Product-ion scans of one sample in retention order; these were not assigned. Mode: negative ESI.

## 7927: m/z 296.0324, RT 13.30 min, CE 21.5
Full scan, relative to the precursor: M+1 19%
strong (>30%): 296.032
medium (5-30%): 70.029

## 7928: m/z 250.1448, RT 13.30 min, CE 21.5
strong (>30%): 250.145
weak (<5%): 75.036 112.100 123.945 134.987 196.958 219.214 219.232

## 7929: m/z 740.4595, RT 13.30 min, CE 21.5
strong (>30%): 163.033 279.233 280.237 281.240
medium (5-30%): 164.036 277.218 278.221 282.252 283.255 477.283
weak (<5%): 280.268 477.221 478.224 478.286

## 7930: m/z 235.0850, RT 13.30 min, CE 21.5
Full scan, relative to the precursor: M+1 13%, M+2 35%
strong (>30%): 90.932 145.016 146.959 178.040
medium (5-30%): 50.895 102.932 128.983 173.011 176.025

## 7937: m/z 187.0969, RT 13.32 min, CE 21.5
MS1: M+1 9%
strong (>30%): 125.096 187.097
medium (5-30%): 142.897 143.898 158.892 159.893
weak (<5%): 59.012 78.992 82.998 95.064 99.924 113.925 143.107 169.087

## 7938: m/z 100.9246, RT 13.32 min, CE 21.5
strong (>30%): 99.924 100.925 100.932
weak (<5%): 100.965

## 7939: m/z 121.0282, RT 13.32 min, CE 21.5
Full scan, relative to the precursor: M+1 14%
strong (>30%): 121.028
medium (5-30%): 94.028 97.267
weak (<5%): 56.011 63.387 63.618 70.196

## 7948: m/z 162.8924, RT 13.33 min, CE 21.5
strong (>30%): 162.893
medium (5-30%): 118.923 118.991 119.049
weak (<5%): 60.938 136.161

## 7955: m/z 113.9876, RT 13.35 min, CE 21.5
strong (>30%): 68.994 69.998
medium (5-30%): 97.930 113.988

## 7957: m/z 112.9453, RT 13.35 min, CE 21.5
strong (>30%): 68.994

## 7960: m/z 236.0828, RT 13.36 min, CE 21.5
strong (>30%): 174.009 176.025 178.040
medium (5-30%): 91.930 103.919 103.993 107.925 164.115 190.926 236.083

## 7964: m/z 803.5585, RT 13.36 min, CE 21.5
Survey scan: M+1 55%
strong (>30%): 163.033
medium (5-30%): 743.544
weak (<5%): 293.250 803.554

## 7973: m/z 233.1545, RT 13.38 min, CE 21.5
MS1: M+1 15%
strong (>30%): 233.154
weak (<5%): 67.889 73.980 77.979 79.890 156.930 188.941

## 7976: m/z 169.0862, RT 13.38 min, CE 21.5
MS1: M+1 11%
strong (>30%): 70.892 125.096 169.086
medium (5-30%): 61.988 83.947 125.059

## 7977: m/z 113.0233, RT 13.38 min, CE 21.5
strong (>30%): 68.994

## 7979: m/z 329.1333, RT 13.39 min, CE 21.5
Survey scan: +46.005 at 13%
strong (>30%): 163.033
medium (5-30%): 329.134
weak (<5%): 74.940 152.161 210.766

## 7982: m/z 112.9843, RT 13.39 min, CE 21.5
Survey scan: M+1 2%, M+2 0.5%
strong (>30%): 68.994
medium (5-30%): 112.984

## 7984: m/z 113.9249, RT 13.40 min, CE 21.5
strong (>30%): 68.994 69.998 113.925
medium (5-30%): 97.930
weak (<5%): 59.049

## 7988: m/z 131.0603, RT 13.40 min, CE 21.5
strong (>30%): 131.060
medium (5-30%): 87.044 99.924 113.925
weak (<5%): 52.012 69.033 84.990 85.064 121.972

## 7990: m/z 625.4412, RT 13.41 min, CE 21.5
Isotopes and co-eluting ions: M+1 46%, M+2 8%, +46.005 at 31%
strong (>30%): 625.441
medium (5-30%): 163.032 597.450
weak (<5%): 57.899 141.822 147.056 218.024 253.216 574.731

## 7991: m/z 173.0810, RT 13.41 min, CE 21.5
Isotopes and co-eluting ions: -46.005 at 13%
strong (>30%): 111.080 173.081
medium (5-30%): 59.012 99.924 115.919 116.927
weak (<5%): 51.973 81.116 129.091

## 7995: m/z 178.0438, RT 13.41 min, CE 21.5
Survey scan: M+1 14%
strong (>30%): 162.025 178.043
medium (5-30%): 161.889
weak (<5%): 101.036 174.008

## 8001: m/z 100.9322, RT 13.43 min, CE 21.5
strong (>30%): 100.932
weak (<5%): 80.054 83.929 85.030

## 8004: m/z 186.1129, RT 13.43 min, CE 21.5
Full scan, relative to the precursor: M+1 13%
strong (>30%): 125.096 186.113
medium (5-30%): 142.897 158.892
weak (<5%): 162.838

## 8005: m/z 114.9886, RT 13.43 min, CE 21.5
strong (>30%): 99.924
medium (5-30%): 68.994 97.930
weak (<5%): 71.049 114.988

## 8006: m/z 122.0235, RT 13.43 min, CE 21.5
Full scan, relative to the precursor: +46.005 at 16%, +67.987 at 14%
strong (>30%): 94.028 122.024
medium (5-30%): 83.057 95.013

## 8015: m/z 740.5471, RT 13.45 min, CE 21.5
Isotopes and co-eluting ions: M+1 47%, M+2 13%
strong (>30%): 288.293 740.547
medium (5-30%): 152.995 241.217
weak (<5%): 163.032 277.218 278.221 279.232 280.237 281.243 377.211 451.246 469.257 498.323

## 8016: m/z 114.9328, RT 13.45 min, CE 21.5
strong (>30%): 99.924 114.933
medium (5-30%): 68.994 97.930
weak (<5%): 65.985 71.049 87.044 105.023

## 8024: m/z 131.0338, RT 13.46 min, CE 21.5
strong (>30%): 87.044 113.925
medium (5-30%): 85.065 96.127 98.938 99.924 120.944 131.034

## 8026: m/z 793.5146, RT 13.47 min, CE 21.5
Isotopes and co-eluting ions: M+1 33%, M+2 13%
strong (>30%): 793.514
weak (<5%): 101.043 244.166 421.257 531.695 601.930 743.416

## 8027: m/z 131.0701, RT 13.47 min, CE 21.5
strong (>30%): 87.043 99.924 113.925
medium (5-30%): 85.064

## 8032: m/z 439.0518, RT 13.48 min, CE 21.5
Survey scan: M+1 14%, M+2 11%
strong (>30%): 112.984 325.059
weak (<5%): 68.994 192.920 348.666

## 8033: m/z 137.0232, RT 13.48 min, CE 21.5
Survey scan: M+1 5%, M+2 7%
strong (>30%): 93.033 137.023
medium (5-30%): 108.020

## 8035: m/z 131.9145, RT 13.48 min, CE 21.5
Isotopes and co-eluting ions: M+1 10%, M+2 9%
strong (>30%): 115.919
medium (5-30%): 99.924 100.932

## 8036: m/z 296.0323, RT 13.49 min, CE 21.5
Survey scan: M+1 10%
strong (>30%): 296.032
medium (5-30%): 71.100
weak (<5%): 71.104 102.001 107.857 206.947 290.345

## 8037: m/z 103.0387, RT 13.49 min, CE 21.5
strong (>30%): 57.033 100.924
medium (5-30%): 59.048 99.924 103.039

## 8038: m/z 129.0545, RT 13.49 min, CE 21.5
strong (>30%): 50.905 50.908 82.968 84.984 85.028 99.924
medium (5-30%): 90.931

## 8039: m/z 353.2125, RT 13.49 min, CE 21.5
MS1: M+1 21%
strong (>30%): 353.213
medium (5-30%): 219.019
weak (<5%): 94.016

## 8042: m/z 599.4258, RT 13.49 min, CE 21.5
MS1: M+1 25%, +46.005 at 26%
strong (>30%): 599.425
medium (5-30%): 163.033 571.430
weak (<5%): 147.056 326.952

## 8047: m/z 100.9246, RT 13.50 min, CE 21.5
strong (>30%): 99.924 100.925 100.932
weak (<5%): 100.899

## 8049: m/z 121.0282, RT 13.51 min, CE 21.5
strong (>30%): 68.988 121.028
medium (5-30%): 94.028
weak (<5%): 104.892

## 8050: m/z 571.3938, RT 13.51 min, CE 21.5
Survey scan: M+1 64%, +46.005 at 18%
strong (>30%): 163.033 571.394
medium (5-30%): 147.055 162.025 245.075 543.400 553.384
weak (<5%): 273.070

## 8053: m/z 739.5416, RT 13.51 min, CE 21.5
strong (>30%): 279.233 280.236 287.287
medium (5-30%): 112.984 152.995 163.033 241.217 277.219 278.222 281.249 288.292
weak (<5%): 282.251 459.270 477.283

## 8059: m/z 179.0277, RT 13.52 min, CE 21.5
strong (>30%): 179.028
medium (5-30%): 71.012 84.989 89.023 134.987 146.048 162.025 162.888 163.028
weak (<5%): 134.875 161.884 163.890

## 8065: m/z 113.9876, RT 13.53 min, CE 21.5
strong (>30%): 68.994 69.998 97.930
medium (5-30%): 113.988
weak (<5%): 59.049

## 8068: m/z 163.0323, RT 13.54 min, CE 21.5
strong (>30%): 163.032
medium (5-30%): 118.923 118.991 119.049
weak (<5%): 99.924 101.923

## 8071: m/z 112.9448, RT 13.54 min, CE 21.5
strong (>30%): 68.994

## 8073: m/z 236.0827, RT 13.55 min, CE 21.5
strong (>30%): 70.946 176.024 178.040
medium (5-30%): 78.897 86.997 87.924 91.930 103.919 135.993 145.930 150.976 174.009 236.083

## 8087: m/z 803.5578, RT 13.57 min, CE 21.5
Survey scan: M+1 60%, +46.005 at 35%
strong (>30%): 163.033
medium (5-30%): 743.542
weak (<5%): 279.233 280.236 803.560

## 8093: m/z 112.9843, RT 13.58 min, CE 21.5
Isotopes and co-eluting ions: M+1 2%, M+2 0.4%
strong (>30%): 68.994
medium (5-30%): 112.984

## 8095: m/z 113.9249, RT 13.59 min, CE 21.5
strong (>30%): 68.994 69.998 113.925
medium (5-30%): 97.930
weak (<5%): 57.033 59.049

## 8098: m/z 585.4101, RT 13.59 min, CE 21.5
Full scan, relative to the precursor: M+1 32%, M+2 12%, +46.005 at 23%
strong (>30%): 585.410
medium (5-30%): 65.047 68.931 163.033 557.413
weak (<5%): 80.076 147.056 162.024 192.195 249.965 287.122 314.716 407.894 455.716

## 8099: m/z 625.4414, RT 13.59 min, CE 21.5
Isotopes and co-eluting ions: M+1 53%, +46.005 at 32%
strong (>30%): 625.441
medium (5-30%): 163.033 597.447
weak (<5%): 67.907 147.055 162.024 238.852 253.218 362.351 362.932 384.935 389.227 410.660

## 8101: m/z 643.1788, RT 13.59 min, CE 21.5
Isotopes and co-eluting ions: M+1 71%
strong (>30%): 115.919 158.975
medium (5-30%): 100.932
weak (<5%): 376.052

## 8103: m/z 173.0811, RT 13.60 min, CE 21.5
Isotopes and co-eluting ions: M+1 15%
strong (>30%): 111.080 173.081
medium (5-30%): 59.012 99.924 100.933 115.919 116.927 129.878 131.081
weak (<5%): 64.975 84.961 155.071 155.885

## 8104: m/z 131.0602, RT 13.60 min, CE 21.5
strong (>30%): 113.925 131.060
medium (5-30%): 87.044 99.924
weak (<5%): 68.915 85.065 98.938

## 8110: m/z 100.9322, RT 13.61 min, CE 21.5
strong (>30%): 100.932
medium (5-30%): 99.924 100.925
weak (<5%): 100.899

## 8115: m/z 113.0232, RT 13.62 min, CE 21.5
strong (>30%): 68.994

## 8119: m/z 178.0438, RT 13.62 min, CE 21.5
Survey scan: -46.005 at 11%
strong (>30%): 162.025 178.043
medium (5-30%): 71.011 84.989 161.889 174.008
weak (<5%): 50.049 134.987 146.013 162.888 176.131

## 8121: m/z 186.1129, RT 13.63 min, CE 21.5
strong (>30%): 125.096 158.892 186.113
medium (5-30%): 142.095 142.897
weak (<5%): 64.959

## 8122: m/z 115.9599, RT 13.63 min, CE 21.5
strong (>30%): 99.924
medium (5-30%): 115.962

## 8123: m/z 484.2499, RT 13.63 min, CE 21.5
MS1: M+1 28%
strong (>30%): 99.925 115.920 144.922 158.975 439.252
medium (5-30%): 61.030 78.914 100.932 159.947 445.785

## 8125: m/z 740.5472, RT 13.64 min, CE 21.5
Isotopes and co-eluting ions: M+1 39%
strong (>30%): 288.293 740.547
medium (5-30%): 152.995 241.217
weak (<5%): 377.210 451.247 469.257 498.323

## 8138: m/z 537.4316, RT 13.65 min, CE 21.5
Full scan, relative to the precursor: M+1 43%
strong (>30%): 537.432
weak (<5%): 217.983 221.900 291.087 480.362

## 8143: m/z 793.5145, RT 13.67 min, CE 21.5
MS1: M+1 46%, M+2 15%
strong (>30%): 793.515
weak (<5%): 62.966 218.963 218.981 219.059 456.037 458.272 751.522

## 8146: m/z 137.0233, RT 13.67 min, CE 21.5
strong (>30%): 93.033 137.024
medium (5-30%): 108.020

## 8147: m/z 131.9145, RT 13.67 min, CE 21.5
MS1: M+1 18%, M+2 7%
strong (>30%): 115.919
medium (5-30%): 99.924 100.932

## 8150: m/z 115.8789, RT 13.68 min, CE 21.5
strong (>30%): 99.924
medium (5-30%): 69.750 69.754

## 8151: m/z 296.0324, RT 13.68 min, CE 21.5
strong (>30%): 296.032
medium (5-30%): 71.011
weak (<5%): 71.015 182.177

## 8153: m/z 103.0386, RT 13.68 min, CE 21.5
strong (>30%): 57.033 100.925
medium (5-30%): 59.049 99.924 103.039

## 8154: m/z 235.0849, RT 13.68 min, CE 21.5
strong (>30%): 90.932 102.932 103.918 145.016 146.959 176.025
medium (5-30%): 106.927 128.984 146.121 202.940

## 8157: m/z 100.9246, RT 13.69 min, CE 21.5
strong (>30%): 100.925
medium (5-30%): 68.986

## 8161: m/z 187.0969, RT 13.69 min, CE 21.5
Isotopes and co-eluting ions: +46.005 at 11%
strong (>30%): 125.096 187.097
medium (5-30%): 142.897 143.898 158.892 159.893
weak (<5%): 59.012 65.929 113.925 115.920 125.059 126.099 143.071

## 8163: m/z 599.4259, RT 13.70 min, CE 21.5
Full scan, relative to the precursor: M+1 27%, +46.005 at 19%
strong (>30%): 599.424
medium (5-30%): 163.032 571.430
weak (<5%): 50.064 147.055 165.028 227.852 245.799 382.447

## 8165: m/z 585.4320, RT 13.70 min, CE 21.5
strong (>30%): 163.033 557.415
medium (5-30%): 65.047 65.049 147.055 162.025 287.122
weak (<5%): 65.043

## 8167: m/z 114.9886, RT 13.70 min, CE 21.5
strong (>30%): 99.924
medium (5-30%): 68.994 97.930

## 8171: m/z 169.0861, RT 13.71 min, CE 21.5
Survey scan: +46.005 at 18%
strong (>30%): 125.096 169.086
medium (5-30%): 97.064

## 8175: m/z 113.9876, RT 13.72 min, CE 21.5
strong (>30%): 68.994 69.998 97.930
medium (5-30%): 113.988
weak (<5%): 59.049 73.017 104.133

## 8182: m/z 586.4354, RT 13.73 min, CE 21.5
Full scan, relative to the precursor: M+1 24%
strong (>30%): 586.427
medium (5-30%): 68.957 163.032
weak (<5%): 62.028 68.961 97.927 108.987 123.919 147.055 164.036 523.320 558.418

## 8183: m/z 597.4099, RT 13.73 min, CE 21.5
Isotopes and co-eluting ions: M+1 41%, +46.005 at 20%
strong (>30%): 163.033 597.409
medium (5-30%): 70.944 115.919 158.975 245.076 569.413 579.402
weak (<5%): 100.932 112.984 147.055 162.025 171.918 273.072

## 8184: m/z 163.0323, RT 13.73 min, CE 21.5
strong (>30%): 163.032
medium (5-30%): 118.923 118.991 119.049
weak (<5%): 76.961 101.923

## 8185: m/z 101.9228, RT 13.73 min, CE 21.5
strong (>30%): 99.924 101.923
weak (<5%): 74.064

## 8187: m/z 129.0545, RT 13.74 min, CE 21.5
strong (>30%): 85.028 99.924 129.054
medium (5-30%): 110.878

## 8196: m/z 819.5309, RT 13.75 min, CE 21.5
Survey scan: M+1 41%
strong (>30%): 819.531
medium (5-30%): 91.062
weak (<5%): 95.128 163.033 781.903 783.456

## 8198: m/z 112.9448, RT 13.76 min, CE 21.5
strong (>30%): 68.994

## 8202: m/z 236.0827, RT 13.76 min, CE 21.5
strong (>30%): 103.919 174.009 176.024 178.040
medium (5-30%): 50.025 71.028 71.032 91.930 107.925 145.016 161.990 190.928 203.941 236.083

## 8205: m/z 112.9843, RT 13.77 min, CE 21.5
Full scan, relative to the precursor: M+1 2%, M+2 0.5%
strong (>30%): 68.994
medium (5-30%): 112.984

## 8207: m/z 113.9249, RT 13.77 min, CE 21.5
strong (>30%): 68.994 69.998 113.925
medium (5-30%): 97.930

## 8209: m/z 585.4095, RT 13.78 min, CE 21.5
strong (>30%): 65.050 163.033 557.415
medium (5-30%): 147.056 261.224

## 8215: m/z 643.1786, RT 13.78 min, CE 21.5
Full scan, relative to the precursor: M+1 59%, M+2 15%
strong (>30%): 115.919 158.974
medium (5-30%): 100.932 597.413
weak (<5%): 245.076 328.251 555.033

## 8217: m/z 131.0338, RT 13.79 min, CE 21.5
strong (>30%): 99.924 113.925
medium (5-30%): 70.958 70.962 85.064 87.044 113.023 131.034

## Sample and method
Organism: Solanum lycopersicum
Mass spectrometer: Thermo Q Exactive Plus Orbitrap
Sample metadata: strain: Moneymaker; treatment: control (no waterlogging); method: C30 reversed phase, negative mode; material: roots; extract: isopropanol/chloroform/methanol lipid extraction
Project: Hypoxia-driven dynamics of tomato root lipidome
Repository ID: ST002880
